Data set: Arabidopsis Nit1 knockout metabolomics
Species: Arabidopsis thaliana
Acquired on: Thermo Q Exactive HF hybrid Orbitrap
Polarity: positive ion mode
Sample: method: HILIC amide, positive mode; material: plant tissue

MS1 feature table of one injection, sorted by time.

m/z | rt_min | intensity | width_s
146.060 | 7.20 | 4.8e6 | 3
325.140 | 7.20 | 3.3e6 | 3
74.097 | 7.20 | 3.7e6 | 4
323.057 | 7.20 | 2.6e6 | 3
88.076 | 7.21 | 5.8e6 | 3
576.229 | 7.21 | 2.2e6 | 2
386.131 | 7.23 | 3.7e6 | 2
224.078 | 7.23 | 3.0e6 | 2
256.202 | 7.23 | 1.3e6 | 2
542.000 | 7.23 | 1.0e6 | 2
504.044 | 7.23 | 8.7e5 | 2
483.114 | 7.23 | 8.3e5 | 2
335.074 | 7.23 | 2.3e6 | 8
146.081 | 7.23 | 1.3e6 | 18
303.193 | 7.23 | 1.1e6 | 2
100.076 | 7.24 | 5.6e6 | 3
74.097 | 7.24 | 3.9e6 | 4
282.120 | 7.26 | 6.2e6 | 3
217.119 | 7.26 | 2.4e6 | 2
138.055 | 7.27 | 7.3e6 | 2
522.201 | 7.28 | 4.3e6 | 3
176.011 | 7.28 | 2.5e6 | 2
174.035 | 7.29 | 7.2e6 | 3
158.061 | 7.29 | 5.3e6 | 3
133.032 | 7.29 | 1.8e6 | 3
300.048 | 7.29 | 9.6e5 | 3
70.065 | 7.30 | 7.1e6 | 3
271.151 | 7.30 | 5.5e6 | 2
118.069 | 7.30 | 5.2e6 | 3
439.219 | 7.30 | 4.0e6 | 3
74.097 | 7.30 | 4.3e6 | 4
305.121 | 7.32 | 7.3e6 | 3
250.147 | 7.32 | 6.3e6 | 2
123.055 | 7.32 | 3.4e6 | 3
288.104 | 7.32 | 7.0e6 | 2
260.053 | 7.32 | 6.0e6 | 12
100.076 | 7.32 | 5.3e6 | 7
422.166 | 7.32 | 3.9e6 | 3
272.129 | 7.32 | 8.7e5 | 2
221.092 | 7.32 | 8.3e5 | 3
443.095 | 7.34 | 3.6e6 | 3
427.121 | 7.34 | 1.5e6 | 3
134.081 | 7.34 | 1.3e6 | 3
414.163 | 7.34 | 1.1e6 | 3
309.041 | 7.35 | 2.7e6 | 3
432.187 | 7.35 | 2.3e6 | 2
225.076 | 7.35 | 2.0e6 | 3
207.065 | 7.35 | 1.3e6 | 2
106.269 | 7.35 | 1.1e6 | 2
293.067 | 7.35 | 8.0e5 | 3
263.053 | 7.35 | 3.8e6 | 3
244.214 | 7.35 | 3.6e6 | 2
88.076 | 7.36 | 5.7e6 | 9
74.097 | 7.36 | 3.9e6 | 3
247.079 | 7.36 | 1.7e6 | 3
197.033 | 7.38 | 3.4e6 | 2
181.059 | 7.38 | 5.3e6 | 2
221.031 | 7.38 | 2.0e6 | 9
227.043 | 7.38 | 1.5e6 | 2
234.020 | 7.38 | 1.4e6 | 8
332.134 | 7.38 | 1.3e6 | 9
379.083 | 7.38 | 1.3e6 | 3
219.017 | 7.38 | 1.1e6 | 9
284.090 | 7.38 | 1.1e6 | 5
111.055 | 7.38 | 1.0e6 | 3
211.069 | 7.38 | 8.3e5 | 2
413.048 | 7.39 | 5.2e6 | 4
375.093 | 7.39 | 4.3e6 | 4
397.075 | 7.39 | 3.2e6 | 4
380.078 | 7.39 | 1.4e6 | 2
160.097 | 7.39 | 9.6e5 | 3
127.039 | 7.40 | 1.6e6 | 11
248.032 | 7.40 | 9.4e5 | 3
212.176 | 7.41 | 5.5e6 | 3
100.076 | 7.41 | 5.5e6 | 2
118.086 | 7.42 | 5.8e6 | 14
253.059 | 7.42 | 3.4e6 | 3
215.103 | 7.42 | 1.1e6 | 3
363.069 | 7.42 | 8.0e5 | 4
305.121 | 7.43 | 7.0e6 | 2
131.129 | 7.43 | 2.9e6 | 4
237.085 | 7.43 | 2.0e6 | 3
350.086 | 7.43 | 1.7e6 | 3
319.079 | 7.43 | 1.5e6 | 2
553.180 | 7.43 | 1.1e6 | 2
405.116 | 7.43 | 1.0e6 | 3
163.060 | 7.44 | 9.9e5 | 12
145.050 | 7.44 | 2.3e6 | 12
85.029 | 7.44 | 1.6e6 | 8
359.086 | 7.44 | 9.5e5 | 3
74.097 | 7.45 | 3.9e6 | 6
198.097 | 7.45 | 3.8e6 | 12
244.079 | 7.45 | 3.3e6 | 6
131.129 | 7.45 | 3.0e6 | 4
124.087 | 7.45 | 2.9e6 | 3
116.071 | 7.45 | 2.8e6 | 7
201.171 | 7.45 | 2.5e6 | 2
184.058 | 7.45 | 2.2e6 | 2
200.032 | 7.45 | 1.6e6 | 2
130.050 | 7.45 | 1.5e6 | 3
175.119 | 7.45 | 1.1e6 | 9
291.167 | 7.45 | 9.0e5 | 10
194.118 | 7.45 | 8.6e5 | 15
140.068 | 7.45 | 8.3e5 | 5
100.076 | 7.46 | 5.3e6 | 11
252.030 | 7.46 | 5.1e6 | 2
236.057 | 7.46 | 3.0e6 | 3
274.013 | 7.46 | 3.0e6 | 2
72.045 | 7.46 | 2.2e6 | 2
356.157 | 7.46 | 1.1e6 | 2
258.039 | 7.46 | 1.1e6 | 2
337.089 | 7.46 | 1.1e6 | 2
289.986 | 7.46 | 8.1e5 | 2
214.075 | 7.47 | 4.5e6 | 3
134.081 | 7.47 | 2.8e6 | 5
383.116 | 7.47 | 2.4e6 | 7
85.029 | 7.48 | 1.5e6 | 4
286.150 | 7.49 | 9.3e5 | 4
349.090 | 7.50 | 4.1e6 | 2
314.145 | 7.50 | 1.1e6 | 4
233.025 | 7.50 | 7.2e6 | 8
217.051 | 7.50 | 6.4e6 | 5
339.048 | 7.50 | 2.8e6 | 3
199.181 | 7.50 | 1.3e6 | 2
527.984 | 7.50 | 1.3e6 | 4
323.074 | 7.51 | 2.3e6 | 3
147.090 | 7.51 | 1.7e6 | 3
512.010 | 7.51 | 1.6e6 | 4
469.099 | 7.52 | 4.7e6 | 2
328.140 | 7.52 | 3.0e6 | 2
490.028 | 7.52 | 2.5e6 | 3
553.180 | 7.52 | 2.3e6 | 3
240.127 | 7.52 | 2.2e6 | 3
142.069 | 7.52 | 1.6e6 | 2
474.054 | 7.52 | 1.5e6 | 4
246.134 | 7.52 | 1.3e6 | 2
410.071 | 7.52 | 1.3e6 | 3
219.134 | 7.52 | 1.1e6 | 2
497.130 | 7.52 | 8.4e5 | 2
452.072 | 7.53 | 3.7e6 | 2
537.206 | 7.53 | 2.4e6 | 3
353.171 | 7.53 | 2.0e6 | 2
102.055 | 7.53 | 1.6e6 | 4
158.081 | 7.53 | 1.5e6 | 2
120.066 | 7.53 | 1.3e6 | 4
203.139 | 7.53 | 1.2e6 | 2
394.097 | 7.53 | 1.1e6 | 3
136.079 | 7.53 | 8.4e5 | 3
280.176 | 7.53 | 4.7e6 | 3
399.069 | 7.54 | 5.1e6 | 2
378.140 | 7.54 | 8.7e5 | 3
383.095 | 7.55 | 6.8e6 | 2
98.060 | 7.55 | 6.5e6 | 2
146.165 | 7.55 | 3.5e6 | 3
182.082 | 7.55 | 2.9e6 | 3
299.056 | 7.55 | 2.3e6 | 3
249.037 | 7.55 | 1.6e6 | 2
118.065 | 7.55 | 1.3e6 | 4
527.180 | 7.55 | 9.3e5 | 3
160.079 | 7.55 | 6.5e6 | 7
333.116 | 7.55 | 4.1e6 | 3
308.122 | 7.55 | 3.0e6 | 2
321.038 | 7.55 | 2.2e6 | 2
375.153 | 7.55 | 1.7e6 | 2
203.223 | 7.55 | 1.4e6 | 2
324.095 | 7.55 | 8.5e5 | 2
220.064 | 7.55 | 8.2e5 | 2
72.081 | 7.56 | 5.8e6 | 1
258.114 | 7.56 | 3.9e6 | 2
236.132 | 7.56 | 3.0e6 | 2
496.036 | 7.56 | 9.8e5 | 5
70.065 | 7.57 | 5.7e6 | 2
497.994 | 7.57 | 3.5e6 | 2
86.060 | 7.57 | 3.2e6 | 3
154.095 | 7.57 | 8.1e5 | 3
90.977 | 7.57 | 2.3e6 | 1
116.066 | 7.57 | 1.1e6 | 2
72.081 | 7.59 | 5.6e6 | 4
226.952 | 7.60 | 5.7e6 | 2
362.071 | 7.60 | 5.5e6 | 3
162.050 | 7.60 | 4.4e6 | 3
550.008 | 7.60 | 3.3e6 | 3
158.964 | 7.60 | 2.2e6 | 3
119.090 | 7.60 | 1.8e6 | 6
184.040 | 7.60 | 1.8e6 | 2
324.010 | 7.60 | 1.4e6 | 2
200.975 | 7.60 | 1.3e6 | 3
88.076 | 7.60 | 5.9e6 | 5
236.072 | 7.60 | 3.6e6 | 4
225.035 | 7.60 | 2.9e6 | 4
242.986 | 7.60 | 1.1e6 | 3
228.022 | 7.60 | 8.5e5 | 2
256.023 | 7.61 | 7.2e6 | 3
64.016 | 7.61 | 5.5e6 | 4
162.058 | 7.61 | 4.1e6 | 5
221.004 | 7.61 | 3.8e6 | 3
274.090 | 7.61 | 2.4e6 | 5
271.040 | 7.61 | 1.5e6 | 4
348.055 | 7.61 | 1.2e6 | 3
155.166 | 7.61 | 1.2e6 | 4
